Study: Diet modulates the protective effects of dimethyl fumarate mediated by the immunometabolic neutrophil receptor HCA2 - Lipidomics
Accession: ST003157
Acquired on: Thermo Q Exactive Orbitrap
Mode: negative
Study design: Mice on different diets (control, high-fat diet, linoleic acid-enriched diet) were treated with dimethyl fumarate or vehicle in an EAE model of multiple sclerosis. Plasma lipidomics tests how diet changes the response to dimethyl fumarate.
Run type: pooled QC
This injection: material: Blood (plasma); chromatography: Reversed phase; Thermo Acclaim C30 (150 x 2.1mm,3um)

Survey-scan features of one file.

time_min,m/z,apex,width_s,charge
14.26,982.604,1.1e5,21,1
14.26,1118.579,7.8e4,19,1
14.26,869.683,7.7e4,20,-
14.26,1186.566,5.3e4,24,1
14.26,1321.334,5.2e4,10,-
14.26,880.573,4.5e4,15,1
14.26,1210.503,4.2e4,14,1
14.26,1278.491,3.8e4,12,1
14.29,884.644,4.8e5,24,1
14.29,938.557,1.7e5,12,1
14.29,786.606,9.5e4,19,1
14.29,1050.591,8.8e4,24,1
14.29,1074.531,8.8e4,12,1
14.29,952.632,7.8e4,24,-
14.29,1322.334,7.1e4,12,1
14.29,1193.794,6.4e4,12,1
14.29,1142.517,5.5e4,12,1
14.29,1254.552,4.3e4,21,-
14.29,1147.788,3.5e4,10,1
14.29,1088.608,3.5e4,24,-
14.33,906.589,2.3e5,15,1
14.33,974.577,1.2e5,14,1
14.33,908.646,1.2e5,24,1
14.33,1042.565,9.9e4,14,1
14.33,1110.552,6.9e4,14,1
14.33,1020.620,4.9e4,21,-
14.33,1178.541,4.8e4,15,1
14.33,1246.526,3.7e4,12,-
14.36,840.661,3.9e5,16,1
14.36,892.648,3.7e5,23,1
14.36,910.659,2.7e5,21,-
14.36,794.656,1.9e5,16,1
14.36,960.636,7.0e4,18,1
14.36,830.634,4.8e4,8,-
14.36,978.648,4.7e4,20,-
14.36,1028.625,3.8e4,17,1
14.39,940.675,1.6e5,14,1
14.39,1008.663,4.9e4,9,1
14.39,854.676,3.7e4,21,-
14.42,826.682,5.1e5,14,1
14.42,1225.821,1.2e5,12,1
14.42,889.678,8.6e4,11,1
14.42,864.660,7.4e4,16,1
14.45,679.382,2.6e5,13,1
14.45,734.446,2.2e5,13,1
14.45,720.394,1.7e5,11,1
14.45,710.364,1.7e5,11,1
14.45,663.372,1.7e5,13,-
14.45,673.400,1.1e5,9,1
14.45,682.357,7.9e4,9,-
14.45,598.856,7.8e4,43,-
14.45,1179.816,7.5e4,12,1
14.45,724.416,7.3e4,11,-
14.45,565.441,6.6e4,9,-
14.45,716.527,5.8e4,12,-
14.45,841.617,5.6e4,19,-
14.45,680.859,4.9e4,43,-
14.45,592.461,4.6e4,13,-
14.45,472.835,4.6e4,22,-
14.45,734.831,4.6e4,43,-
14.45,653.343,4.4e4,9,-
14.45,326.904,3.6e4,24,-
14.45,540.823,3.5e4,45,-
14.45,554.839,3.4e4,26,-
14.45,918.812,3.4e4,16,-
14.45,608.811,3.4e4,46,-
14.48,588.900,4.9e5,15,1
14.48,520.912,4.3e5,15,1
14.48,866.632,3.7e5,14,1
14.48,656.888,3.3e5,13,1
14.48,689.411,3.1e5,13,1
14.48,848.582,2.3e5,13,1
14.48,724.876,2.3e5,18,1
14.48,602.916,2.1e5,15,-
14.48,670.904,1.6e5,13,-
14.48,792.864,1.5e5,19,-
14.48,452.924,1.3e5,17,-
14.48,534.927,1.3e5,17,-
14.48,916.571,1.1e5,13,1
14.48,984.561,1.1e5,11,1
14.48,738.891,1.1e5,19,-
14.48,806.879,1.0e5,15,-
14.48,714.847,9.5e4,13,-
14.48,378.155,9.3e4,15,1
14.48,311.203,9.0e4,18,1
14.48,1052.548,9.0e4,11,1
14.48,316.948,8.8e4,19,-
14.48,1159.861,8.8e4,9,-
14.48,339.201,8.3e4,61,1
14.48,311.170,8.2e4,33,-
14.48,1149.834,8.1e4,9,-
14.48,578.871,8.1e4,17,-
14.48,928.840,8.0e4,11,-
14.48,646.860,7.8e4,17,-
14.48,860.851,7.4e4,19,-
14.48,702.547,7.2e4,13,1
14.48,1120.533,7.0e4,9,-
14.48,384.937,7.0e4,17,-
14.48,742.579,6.9e4,9,1
14.48,826.564,6.7e4,137,1
14.48,1188.518,6.1e4,9,-
14.48,874.867,5.8e4,18,-
14.48,934.621,5.7e4,17,1
14.48,466.940,5.6e4,14,-
14.48,510.883,5.5e4,36,-
14.48,782.835,5.4e4,19,-
14.48,621.376,5.0e4,9,-
14.48,892.458,5.0e4,77,-
14.48,530.868,5.0e4,43,-
14.48,582.883,4.9e4,15,-
14.48,698.876,4.8e4,16,-
14.48,996.826,4.8e4,13,-
14.48,1256.508,4.6e4,9,-
14.48,459.329,4.5e4,97,1
14.48,294.180,4.4e4,15,-
14.48,344.999,4.4e4,91,-
14.48,630.889,4.1e4,14,-
14.48,828.579,4.1e4,28,-
14.48,605.891,4.1e4,56,-
14.48,942.855,4.0e4,20,-
14.48,732.595,3.9e4,18,-
14.48,1028.435,3.9e4,46,-
14.48,616.931,3.8e4,13,-
14.48,718.415,3.8e4,9,-
14.48,728.863,3.7e4,11,-
14.48,660.875,3.7e4,19,-
14.48,514.895,3.7e4,24,-
14.48,265.149,3.7e4,18,-
14.48,960.446,3.6e4,77,-
14.48,802.819,3.6e4,34,-
14.48,592.887,3.6e4,19,-
14.48,650.871,3.5e4,18,-
14.53,792.616,2.7e5,18,1
14.53,692.385,1.5e5,13,1
14.53,394.892,1.3e5,27,-
14.53,666.844,7.2e4,43,-
14.53,408.908,7.1e4,24,-
14.53,680.623,5.9e4,13,1
14.53,631.406,5.6e4,9,-
14.53,612.872,5.3e4,45,-
14.53,748.847,4.8e4,24,-
14.53,896.640,4.2e4,10,1
14.53,564.938,3.6e4,15,-
14.53,1455.552,3.6e4,18,1
14.53,726.630,3.5e4,11,-
14.53,473.284,3.4e4,11,-
14.57,766.543,4.9e5,12,1
14.57,984.711,4.5e5,12,1
14.57,911.653,4.2e5,18,1
14.57,814.645,3.5e5,14,1
14.57,783.641,2.6e5,16,1
14.57,754.579,2.3e5,14,1
14.57,768.639,2.1e5,14,1
14.57,1052.699,1.3e5,9,1
14.57,1115.615,1.2e5,18,1
14.57,1550.897,1.1e5,12,1
14.57,774.418,7.4e4,12,1
14.57,885.381,7.1e4,12,-
14.57,889.719,6.9e4,9,-
14.57,875.351,5.1e4,9,-
14.57,639.524,5.0e4,9,-
14.57,1618.880,5.0e4,12,1
14.57,822.567,4.3e4,12,-
14.57,1387.565,4.0e4,15,1
14.57,1074.680,3.8e4,9,-
14.60,800.666,5.9e5,12,1
14.60,979.640,2.5e5,15,1
14.60,836.643,1.8e5,12,1
14.60,914.660,1.7e5,9,1
14.60,1047.628,1.6e5,15,1
14.60,796.552,1.3e5,12,1
14.60,862.601,1.2e5,15,1
14.60,1183.602,1.1e5,18,1
14.60,1470.908,1.0e5,15,1
14.60,656.514,1.0e5,12,1
14.60,1251.588,8.4e4,18,1
14.60,864.540,8.2e4,12,1
14.60,1508.924,6.6e4,12,1
14.60,1319.576,6.3e4,16,1
14.60,1188.674,6.2e4,9,1
14.60,784.447,5.7e4,12,-
14.60,932.527,5.7e4,12,1
14.60,1120.685,5.4e4,9,1
14.60,1000.515,5.0e4,16,1
14.60,1256.659,4.9e4,9,-
14.60,1006.693,4.8e4,9,-
14.60,982.647,4.8e4,9,-
14.60,629.495,4.5e4,9,-
14.60,1068.503,4.0e4,11,-
14.64,814.600,5.1e5,17,1
14.64,872.582,3.6e5,14,1
14.64,1008.559,1.7e5,11,1
14.64,882.587,1.1e5,14,1
14.64,950.576,5.0e4,11,-
14.64,1018.564,4.1e4,11,-
14.64,758.610,4.0e4,11,-
14.64,824.471,3.5e4,80,-
14.68,940.571,1.9e5,11,1
14.68,1016.730,1.3e5,14,1
14.68,1076.547,1.1e5,11,1
14.68,1144.534,8.7e4,11,1
14.68,682.530,8.3e4,11,-
14.68,970.725,6.8e4,10,1
14.68,1212.521,5.6e4,11,-
14.68,655.510,4.6e4,10,-
14.68,1084.718,4.6e4,10,-
14.68,1280.505,4.1e4,11,-
14.68,1348.494,4.1e4,11,-
14.68,665.539,4.0e4,10,-
14.73,894.663,3.2e5,25,1
14.73,800.434,9.1e4,10,-
14.73,962.650,5.1e4,14,1
14.76,818.630,4.1e5,25,1
14.81,846.565,6.1e5,13,1
14.81,1051.610,2.7e5,20,-
14.81,1199.618,2.4e5,25,-
14.81,1334.592,2.2e5,10,-
14.81,914.555,2.2e5,13,-
14.81,704.561,1.8e5,13,-
14.81,936.630,1.7e5,20,1
14.81,872.641,1.4e5,17,-
14.81,1187.585,1.3e5,23,-
14.81,802.563,1.3e5,109,-
14.81,1279.616,1.2e5,25,-
14.81,1146.612,1.2e5,23,1
14.81,1267.605,1.1e5,22,-
14.86,1942.297,5.0e5,18,1
14.86,1139.580,4.1e5,18,1
14.86,2010.286,3.8e5,15,1
14.86,1007.666,3.8e5,20,1
14.86,824.663,3.2e5,13,1
14.86,983.620,3.1e5,20,1
14.86,1075.654,2.8e5,18,1
14.86,2078.274,2.7e5,18,1
14.86,1207.569,2.2e5,20,1
14.86,857.565,2.2e5,12,-
14.86,1884.270,2.0e5,12,1
14.86,1093.579,1.9e5,30,1
14.86,1078.623,1.6e5,20,1
14.86,987.633,1.6e5,18,-
14.86,1153.598,1.6e5,18,-
14.86,2020.239,1.6e5,15,1
14.86,1055.623,1.5e5,18,-
14.86,1085.607,1.4e5,15,1
14.86,2088.224,1.3e5,15,-
14.86,1821.339,1.2e5,12,-
14.86,1729.316,1.1e5,12,-
14.86,1289.570,1.1e5,20,-
14.86,924.505,1.1e5,8,-
14.86,1797.302,1.0e5,15,1
14.86,969.689,1.0e5,15,-
14.86,1934.274,9.7e4,15,-
14.86,1156.670,9.5e4,15,-
14.86,1221.583,8.8e4,23,-
14.86,1892.291,8.7e4,25,-
14.86,1343.541,8.6e4,23,-
14.86,1070.594,6.2e4,18,-
14.90,1170.290,5.8e5,12,2
14.90,666.512,5.6e5,160,-
14.90,939.679,5.6e5,18,1
14.90,2295.568,5.4e5,9,1
14.90,874.666,4.9e5,18,1
14.90,901.704,4.0e5,12,1
14.90,742.540,4.0e5,15,1
14.90,1017.621,3.8e5,15,1
14.90,1645.118,3.7e5,12,-
14.90,1645.620,3.5e5,12,-
14.90,2553.005,3.5e5,12,-
14.90,1025.589,3.3e5,25,1
14.90,293.176,3.2e5,18,1
14.90,1204.787,3.1e5,9,-
14.90,957.603,2.7e5,28,1
14.90,2618.983,2.7e5,12,1
14.90,960.705,2.5e5,12,-
14.90,2755.957,2.4e5,12,1
14.90,2686.977,2.4e5,12,1
14.90,2363.552,2.3e5,9,1
14.90,920.676,2.2e5,18,1
14.90,1817.287,2.2e5,12,-
14.90,2483.015,2.1e5,15,1
14.90,942.654,2.1e5,18,1
14.90,650.610,2.1e5,14,-
14.90,1143.641,2.0e5,20,1
14.90,2621.997,2.0e5,12,1
14.90,1952.254,1.9e5,20,1
14.90,1273.272,1.8e5,12,-
14.90,1747.597,1.7e5,12,-
14.90,696.615,1.6e5,12,-
14.90,798.598,1.5e5,11,-
14.90,1306.263,1.3e5,12,2
14.90,1823.318,1.3e5,12,-
14.90,1002.607,1.1e5,18,-
14.90,1105.855,1.1e5,12,-
14.90,1340.760,1.1e5,12,-
14.90,2024.288,9.9e4,12,-
14.90,1123.610,9.6e4,20,-
14.90,842.629,8.2e4,19,-
14.90,315.042,7.3e4,163,-
14.90,665.506,6.1e4,127,-
14.94,1618.877,4.7e5,12,1
14.94,915.635,4.2e5,20,1
14.94,361.163,3.8e5,30,1
14.94,1272.773,3.4e5,12,-
14.94,794.650,3.3e5,12,-
14.94,1238.778,3.2e5,12,2
14.94,1010.640,2.0e5,20,1
14.94,798.565,1.9e5,18,-
14.94,1275.553,1.8e5,23,1
14.94,1211.630,1.6e5,25,1
14.94,2147.268,1.5e5,18,1
14.94,1052.613,1.4e5,30,1
14.94,1374.751,1.3e5,15,-
14.94,1037.677,8.9e4,15,-
14.94,1280.620,7.1e4,20,-
14.94,481.462,5.6e4,17,-
15.00,664.590,5.2e5,12,1
15.00,806.609,4.7e5,15,1
15.00,1265.599,4.3e5,25,1
15.00,618.583,3.3e5,12,-
15.00,1333.588,3.0e5,17,-
15.00,1466.909,2.7e5,12,-
15.00,1401.576,1.9e5,25,1
15.00,1119.595,1.6e5,25,1
15.00,1686.863,1.5e5,12,-
15.00,1469.564,1.2e5,25,-
15.00,1347.603,1.1e5,20,-
15.00,1214.602,1.1e5,20,1
15.05,928.628,2.9e5,33,-
15.05,996.615,1.7e5,30,1
15.05,774.547,1.6e5,8,-
15.05,992.714,1.4e5,11,-
15.05,670.600,1.1e5,11,-
15.05,840.613,1.1e5,18,1
15.05,1064.603,1.0e5,27,1
15.10,638.574,5.3e5,11,-
15.10,592.568,3.1e5,13,1
15.10,902.611,3.0e5,19,1
15.10,1279.825,3.0e5,13,-
15.10,1644.337,2.7e5,13,1
15.10,1780.312,2.3e5,8,1
15.10,1712.324,2.3e5,13,1
15.10,774.602,2.0e5,16,1
15.10,886.656,1.9e5,38,-
15.10,970.599,1.8e5,13,1
15.10,800.619,1.7e5,27,1
15.10,1848.295,1.6e5,10,1
15.10,864.613,1.6e5,19,1
15.10,1038.586,1.3e5,16,1
15.10,1916.282,1.2e5,10,1
15.10,655.564,9.9e4,13,-
15.10,1188.588,9.7e4,18,1
15.10,2052.256,9.7e4,16,1
15.10,1984.271,9.6e4,10,1
15.10,1716.289,7.3e4,14,-
15.10,1106.571,6.6e4,16,-
15.10,2121.245,5.3e4,16,-
15.10,803.566,5.1e4,79,-
15.10,802.486,3.9e4,57,-
15.14,1239.584,3.3e5,18,1
15.14,821.633,2.0e5,15,1
15.14,1307.573,2.0e5,18,1
15.14,913.667,1.8e5,13,1
15.14,1686.310,1.8e5,13,1
15.14,863.687,1.7e5,13,1
15.14,1618.322,1.7e5,15,1
15.14,822.565,1.7e5,13,-
15.14,889.622,1.5e5,20,1
15.14,1754.297,1.5e5,10,1
15.14,1822.283,1.5e5,10,1
15.14,769.625,1.2e5,10,-
15.14,1443.548,1.1e5,18,-
15.14,1185.613,1.1e5,15,-
15.14,981.654,1.1e5,13,-
15.14,1049.642,1.0e5,16,1
15.14,1161.565,1.0e5,34,1
15.14,1135.547,9.7e4,12,-
15.14,991.606,7.9e4,13,1
15.14,2027.249,7.5e4,16,-
15.14,890.554,7.4e4,10,-
15.14,1095.582,7.0e4,10,-
15.14,1256.572,6.6e4,19,1
15.14,1297.543,5.7e4,10,-
15.14,805.582,5.6e4,18,-
15.14,1127.579,5.2e4,16,-
15.14,1453.504,4.6e4,17,-
15.14,1174.561,4.5e4,13,-
15.18,830.674,5.3e5,12,-
15.18,1171.598,5.1e5,16,1
15.18,876.682,3.0e5,12,1
15.18,916.568,3.0e5,12,1
15.18,984.556,2.2e5,12,1
15.18,999.573,1.4e5,15,-
15.18,1052.544,1.4e5,13,1
15.18,1249.539,1.2e5,18,1
15.18,1117.628,1.1e5,15,1
15.18,1120.529,1.1e5,13,-
15.18,1229.553,9.7e4,36,1
15.18,944.667,8.8e4,12,-
15.18,926.524,8.2e4,10,-
15.18,1511.535,8.2e4,16,-
